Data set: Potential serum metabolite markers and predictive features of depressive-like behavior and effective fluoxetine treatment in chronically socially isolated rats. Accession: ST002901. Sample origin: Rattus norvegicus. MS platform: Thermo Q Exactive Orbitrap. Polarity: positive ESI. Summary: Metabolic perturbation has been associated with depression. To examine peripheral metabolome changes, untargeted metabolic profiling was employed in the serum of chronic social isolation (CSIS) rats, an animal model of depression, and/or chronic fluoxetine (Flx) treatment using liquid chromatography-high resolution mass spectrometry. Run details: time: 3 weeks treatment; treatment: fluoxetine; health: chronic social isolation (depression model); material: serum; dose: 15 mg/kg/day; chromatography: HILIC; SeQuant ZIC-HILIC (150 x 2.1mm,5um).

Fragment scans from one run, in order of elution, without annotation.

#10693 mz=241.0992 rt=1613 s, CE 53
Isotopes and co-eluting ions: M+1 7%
Product m/z: 52.4840, 64.2889, 69.7718, 71.3455, 100.6660, 127.0127, 128.0163, 134.8860, 185.6418, 205.7153
norm. int.: 383, 521, 420, 379, 461, 1000, 749, 502, 427, 485

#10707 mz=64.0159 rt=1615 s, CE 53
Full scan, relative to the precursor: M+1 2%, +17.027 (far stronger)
Product m/z: 53.7228, 59.8054, 60.4698, 64.0186
norm. int.: 732, 820, 841, 1000

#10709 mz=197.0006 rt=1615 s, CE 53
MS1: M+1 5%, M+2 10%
Product m/z: 72.9375, 105.0360, 152.1952, 163.8540
norm. int.: 1000, 592, 687, 571

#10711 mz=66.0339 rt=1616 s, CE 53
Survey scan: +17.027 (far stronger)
Product m/z: 55.7373, 66.0342
norm. int.: 60, 1000

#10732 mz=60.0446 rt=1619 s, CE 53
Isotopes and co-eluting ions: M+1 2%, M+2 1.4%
Product m/z: 60.0449, 60.0561, 60.0812
norm. int.: 576, 1000, 290

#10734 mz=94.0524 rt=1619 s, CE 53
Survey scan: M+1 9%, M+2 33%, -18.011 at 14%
Product m/z: 52.6760, 54.0344, 54.7922, 60.1319
norm. int.: 818, 988, 1000, 979

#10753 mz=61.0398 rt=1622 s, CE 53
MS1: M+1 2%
Product m/z: 52.9207, 57.7049, 61.0401
norm. int.: 20, 19, 1000

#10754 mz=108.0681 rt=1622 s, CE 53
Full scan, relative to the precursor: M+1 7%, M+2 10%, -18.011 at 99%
Product m/z: 51.1440, 57.3775, 60.8042, 77.6772
norm. int.: 725, 810, 812, 1000

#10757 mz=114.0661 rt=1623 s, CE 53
Product m/z: 56.6882, 62.8680, 66.5673, 114.0666
norm. int.: 323, 347, 365, 1000

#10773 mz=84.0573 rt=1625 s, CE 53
Product m/z: 56.0502, 68.9461
norm. int.: 1000, 748

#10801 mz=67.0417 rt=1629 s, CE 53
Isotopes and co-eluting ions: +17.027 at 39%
Product m/z: 52.8240, 53.0604, 56.2408, 57.1723, 62.2632
norm. int.: 860, 807, 880, 796, 1000

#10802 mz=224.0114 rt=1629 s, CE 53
Product m/z: 56.9428, 72.9374, 90.9481, 91.9508, 113.9642, 116.0620, 125.0157, 131.9743, 136.9537, 159.9699, 207.0592
norm. int.: 1000, 954, 256, 89, 470, 90, 608, 261, 112, 125, 90

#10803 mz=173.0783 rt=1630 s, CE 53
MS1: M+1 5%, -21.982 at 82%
Product m/z: 86.0966, 93.0092, 139.4298, 146.8585
norm. int.: 1000, 633, 869, 710

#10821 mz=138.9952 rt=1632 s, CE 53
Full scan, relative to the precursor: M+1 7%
Product m/z: 50.1191, 58.4297, 64.6678, 69.4390, 81.2328, 96.1684, 109.7178, 133.3919
norm. int.: 930, 935, 801, 879, 976, 1000, 906, 931

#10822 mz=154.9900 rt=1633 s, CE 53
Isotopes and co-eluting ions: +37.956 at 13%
Product m/z: 55.5353, 64.1909, 68.0007, 73.2386, 73.8485, 82.5602
norm. int.: 703, 860, 795, 965, 838, 1000

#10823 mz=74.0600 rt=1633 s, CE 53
Product m/z: 52.0041, 56.0500, 57.0704, 58.0655, 63.7514, 74.0605
norm. int.: 117, 368, 1000, 170, 110, 377

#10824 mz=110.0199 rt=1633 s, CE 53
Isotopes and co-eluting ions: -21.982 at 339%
Product m/z: 60.3857, 62.2121, 70.9277
norm. int.: 946, 1000, 932

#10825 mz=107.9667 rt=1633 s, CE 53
Product m/z: 54.2942, 58.4812, 69.8144, 93.0752, 101.2883
norm. int.: 636, 677, 1000, 810, 980

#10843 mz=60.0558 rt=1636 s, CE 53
Product m/z: 60.0449, 60.0561, 60.0813
norm. int.: 812, 1000, 322

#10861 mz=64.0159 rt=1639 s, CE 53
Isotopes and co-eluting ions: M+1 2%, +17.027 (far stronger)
Product m/z: 50.7452, 54.9831, 58.5417, 64.0186
norm. int.: 541, 646, 552, 1000

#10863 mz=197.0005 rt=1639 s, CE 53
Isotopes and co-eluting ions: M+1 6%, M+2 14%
Product m/z: 57.2190, 59.1767, 63.8326, 72.9372, 85.6908, 139.9897, 173.5150, 177.1732
norm. int.: 557, 611, 603, 1000, 606, 902, 552, 630

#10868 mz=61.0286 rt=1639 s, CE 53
Product m/z: 55.8805
norm. int.: 1000

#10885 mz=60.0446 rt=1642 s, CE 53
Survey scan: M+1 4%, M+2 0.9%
Product m/z: 60.0449, 60.0561, 60.0813
norm. int.: 841, 1000, 303

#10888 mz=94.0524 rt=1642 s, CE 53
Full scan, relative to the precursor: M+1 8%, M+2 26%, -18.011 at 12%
Product m/z: 52.1452, 54.0344, 55.8273
norm. int.: 414, 1000, 396

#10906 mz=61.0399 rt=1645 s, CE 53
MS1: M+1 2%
Product m/z: 61.0401
norm. int.: 1000

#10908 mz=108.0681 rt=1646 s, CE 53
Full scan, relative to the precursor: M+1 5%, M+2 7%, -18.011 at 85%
Product m/z: 50.8878, 63.8075, 78.8235, 82.2863, 91.7154, 96.2729
norm. int.: 778, 816, 976, 870, 1000, 876

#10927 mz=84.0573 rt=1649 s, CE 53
Product m/z: 56.0500, 57.9132, 68.0822
norm. int.: 1000, 639, 582

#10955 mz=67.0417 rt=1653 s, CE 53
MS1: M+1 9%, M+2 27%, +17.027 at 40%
Product m/z: 51.6002
norm. int.: 1000

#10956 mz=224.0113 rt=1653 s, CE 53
Product m/z: 54.0208, 55.9349, 56.9427, 72.9375, 90.9481, 96.9384, 113.9641, 125.0156, 131.9749, 154.9915, 159.9706, 172.1771, 179.0625, 207.0581
norm. int.: 83, 193, 903, 848, 250, 98, 892, 1000, 507, 127, 144, 99, 125, 173

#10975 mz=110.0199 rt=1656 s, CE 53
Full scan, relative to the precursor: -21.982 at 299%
Product m/z: 54.7666, 60.1080, 60.2651, 87.1710, 106.5311
norm. int.: 943, 865, 817, 883, 1000

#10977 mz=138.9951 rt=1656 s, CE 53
Product m/z: 51.7174, 52.0585, 130.6685, 131.6759
norm. int.: 795, 790, 979, 1000

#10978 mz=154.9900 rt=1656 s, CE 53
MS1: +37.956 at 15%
Product m/z: 82.0397, 87.6381, 97.3390, 114.0921
norm. int.: 798, 874, 805, 1000

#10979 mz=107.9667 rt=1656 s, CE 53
Product m/z: 52.4116, 52.7032, 56.9966, 57.3864, 104.9196
norm. int.: 769, 817, 997, 943, 1000

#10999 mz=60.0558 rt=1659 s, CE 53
Product m/z: 60.0449, 60.0561, 60.0812
norm. int.: 1000, 763, 260

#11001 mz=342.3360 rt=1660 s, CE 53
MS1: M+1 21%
Product m/z: 57.0703, 68.9033, 91.9525, 104.8496, 181.0522, 283.2641, 342.3402
norm. int.: 859, 471, 642, 608, 590, 1000, 724

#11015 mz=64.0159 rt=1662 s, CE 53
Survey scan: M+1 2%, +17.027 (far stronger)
Product m/z: 51.0948, 54.1421, 64.0184
norm. int.: 652, 711, 1000

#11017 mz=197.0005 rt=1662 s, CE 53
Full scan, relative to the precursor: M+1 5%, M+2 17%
Product m/z: 51.5345, 57.3589, 60.6095, 62.1014, 62.7927, 72.9373, 103.9413, 107.3728, 120.8460, 151.3823
norm. int.: 599, 594, 683, 593, 742, 1000, 760, 750, 854, 766

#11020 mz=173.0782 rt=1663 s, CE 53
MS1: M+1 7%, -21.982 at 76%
Product m/z: 66.8667, 80.0003, 86.0968, 89.7911, 96.7389, 140.4957
norm. int.: 265, 266, 1000, 281, 295, 316

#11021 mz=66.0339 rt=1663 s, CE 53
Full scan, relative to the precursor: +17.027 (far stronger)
Product m/z: 60.1576, 61.0144, 63.2728, 66.0342
norm. int.: 49, 54, 52, 1000

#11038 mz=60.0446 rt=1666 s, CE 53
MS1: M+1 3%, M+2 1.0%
Product m/z: 60.0449, 60.0561, 60.0813
norm. int.: 1000, 681, 235

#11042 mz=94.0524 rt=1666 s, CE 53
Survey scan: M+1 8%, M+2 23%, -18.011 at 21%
Product m/z: 54.0344, 54.5530, 70.8073, 74.4567, 87.7110
norm. int.: 825, 755, 958, 1000, 944

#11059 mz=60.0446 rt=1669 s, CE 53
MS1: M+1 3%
Product m/z: 56.3203
norm. int.: 1000

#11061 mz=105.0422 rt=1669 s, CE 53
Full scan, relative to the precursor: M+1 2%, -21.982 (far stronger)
Product m/z: 105.1108
norm. int.: 1000

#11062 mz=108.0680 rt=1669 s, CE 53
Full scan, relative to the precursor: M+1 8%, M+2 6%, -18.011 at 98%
Product m/z: 57.1932, 62.1506, 76.0797, 76.8202, 80.7171, 103.6839
norm. int.: 784, 945, 909, 1000, 864, 829

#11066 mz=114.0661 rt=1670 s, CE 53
Product m/z: 55.0547, 114.0668
norm. int.: 591, 1000

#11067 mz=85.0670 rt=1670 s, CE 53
Product m/z: 70.6907
norm. int.: 1000

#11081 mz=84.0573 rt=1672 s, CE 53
Product m/z: 56.0499, 74.0963
norm. int.: 1000, 480

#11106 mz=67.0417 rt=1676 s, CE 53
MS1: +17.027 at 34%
Product m/z: 51.8931, 52.8038, 52.8987, 54.4129
norm. int.: 773, 874, 707, 1000

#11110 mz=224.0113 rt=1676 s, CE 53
Product m/z: 55.9349, 56.9427, 72.9375, 90.9482, 91.9527, 98.8586, 113.9641, 125.0156, 131.9753, 141.9589, 154.9907, 159.9702, 207.0565, 213.9990
norm. int.: 159, 1000, 907, 182, 100, 64, 521, 581, 363, 85, 80, 211, 171, 67

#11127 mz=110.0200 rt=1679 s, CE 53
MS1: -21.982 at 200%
Product m/z: 52.8327, 54.3133, 61.0779, 62.7829, 63.4421, 64.2931, 67.0835, 69.5809, 79.4586, 84.6453
norm. int.: 646, 691, 780, 783, 639, 721, 742, 743, 1000, 687

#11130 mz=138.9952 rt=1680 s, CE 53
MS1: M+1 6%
Product m/z: 50.0946, 51.2221, 55.5195, 57.4890, 77.4155, 89.0037, 89.2204, 129.1624
norm. int.: 675, 707, 844, 792, 1000, 922, 914, 849

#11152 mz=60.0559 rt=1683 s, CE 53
Product m/z: 60.0449, 60.0561, 60.0813
norm. int.: 1000, 437, 180

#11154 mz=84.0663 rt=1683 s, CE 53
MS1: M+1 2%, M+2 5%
Product m/z: 56.0500
norm. int.: 1000

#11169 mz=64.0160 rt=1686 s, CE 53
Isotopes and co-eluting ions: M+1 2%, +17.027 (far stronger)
Product m/z: 56.5473, 64.0186
norm. int.: 888, 1000

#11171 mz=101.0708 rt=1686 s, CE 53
Product m/z: 58.0293, 59.0325, 60.0449, 70.0368
norm. int.: 115, 76, 1000, 47

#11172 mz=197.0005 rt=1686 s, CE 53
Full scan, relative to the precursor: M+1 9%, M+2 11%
Product m/z: 72.9374, 75.4466, 171.8088
norm. int.: 1000, 558, 697

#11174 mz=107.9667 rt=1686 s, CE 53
Product m/z: 51.2694, 70.4844, 85.5443, 103.9680
norm. int.: 940, 896, 882, 1000

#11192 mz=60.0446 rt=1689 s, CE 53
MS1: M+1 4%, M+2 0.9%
Product m/z: 60.0449, 60.0561, 60.0812
norm. int.: 1000, 386, 151

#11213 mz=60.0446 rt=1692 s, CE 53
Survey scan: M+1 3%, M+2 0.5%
Product m/z: 51.8871, 54.5488, 55.6860
norm. int.: 1000, 931, 827

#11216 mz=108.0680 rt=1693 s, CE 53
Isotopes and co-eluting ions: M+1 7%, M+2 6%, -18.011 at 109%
Product m/z: 50.0537, 57.9336, 63.5745, 75.1421, 77.6033
norm. int.: 797, 839, 835, 928, 1000

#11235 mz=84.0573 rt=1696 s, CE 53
Product m/z: 56.0499, 56.2616, 69.6967, 73.2650
norm. int.: 1000, 488, 446, 580

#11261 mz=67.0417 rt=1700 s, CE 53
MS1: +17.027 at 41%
Product m/z: 54.0477, 57.4845, 60.3873, 64.2111
norm. int.: 757, 927, 1000, 939

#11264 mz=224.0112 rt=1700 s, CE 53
Product m/z: 55.9350, 56.9428, 72.9375, 90.9480, 113.9641, 125.0157, 131.9748, 141.9591, 154.9917, 159.9699, 207.0586
norm. int.: 130, 1000, 970, 168, 489, 495, 312, 135, 147, 192, 100

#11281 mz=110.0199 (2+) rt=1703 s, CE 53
Product m/z: 55.6825, 68.2808, 98.9613, 114.7509, 119.6572
norm. int.: 692, 801, 838, 812, 1000

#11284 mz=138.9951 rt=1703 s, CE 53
Product m/z: 62.0169, 78.1333, 116.2130, 132.0203
norm. int.: 1000, 728, 759, 791

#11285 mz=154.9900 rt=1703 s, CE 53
Product m/z: 88.1015, 89.9322, 135.8892
norm. int.: 876, 933, 1000

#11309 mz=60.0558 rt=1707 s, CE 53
Product m/z: 60.0449, 60.0561, 60.0813
norm. int.: 1000, 265, 136

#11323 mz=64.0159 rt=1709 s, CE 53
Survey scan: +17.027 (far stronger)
Product m/z: 64.0186
norm. int.: 1000

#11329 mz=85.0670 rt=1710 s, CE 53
Product m/z: 50.5545, 51.3929, 54.9920, 65.2170, 67.6078, 69.4002, 69.8079
norm. int.: 1000, 934, 869, 929, 945, 834, 944

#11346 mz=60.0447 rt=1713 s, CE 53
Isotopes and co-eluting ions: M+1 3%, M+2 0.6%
Product m/z: 60.0449, 60.0561, 60.0813
norm. int.: 1000, 209, 111

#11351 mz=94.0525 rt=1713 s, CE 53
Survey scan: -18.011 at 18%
Product m/z: 54.0344, 60.2889, 62.4998, 68.0138, 78.4000
norm. int.: 1000, 758, 782, 932, 868

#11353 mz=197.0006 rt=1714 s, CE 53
Product m/z: 72.9376, 86.2382, 100.3029, 111.1287, 115.0842
norm. int.: 1000, 591, 716, 615, 750

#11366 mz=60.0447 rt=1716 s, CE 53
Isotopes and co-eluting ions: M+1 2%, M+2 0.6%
Product m/z: 50.2936
norm. int.: 1000

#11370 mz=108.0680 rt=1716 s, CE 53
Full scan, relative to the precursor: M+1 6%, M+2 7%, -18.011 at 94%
Product m/z: 51.6260, 60.2875, 63.3710, 65.7096
norm. int.: 949, 845, 917, 1000
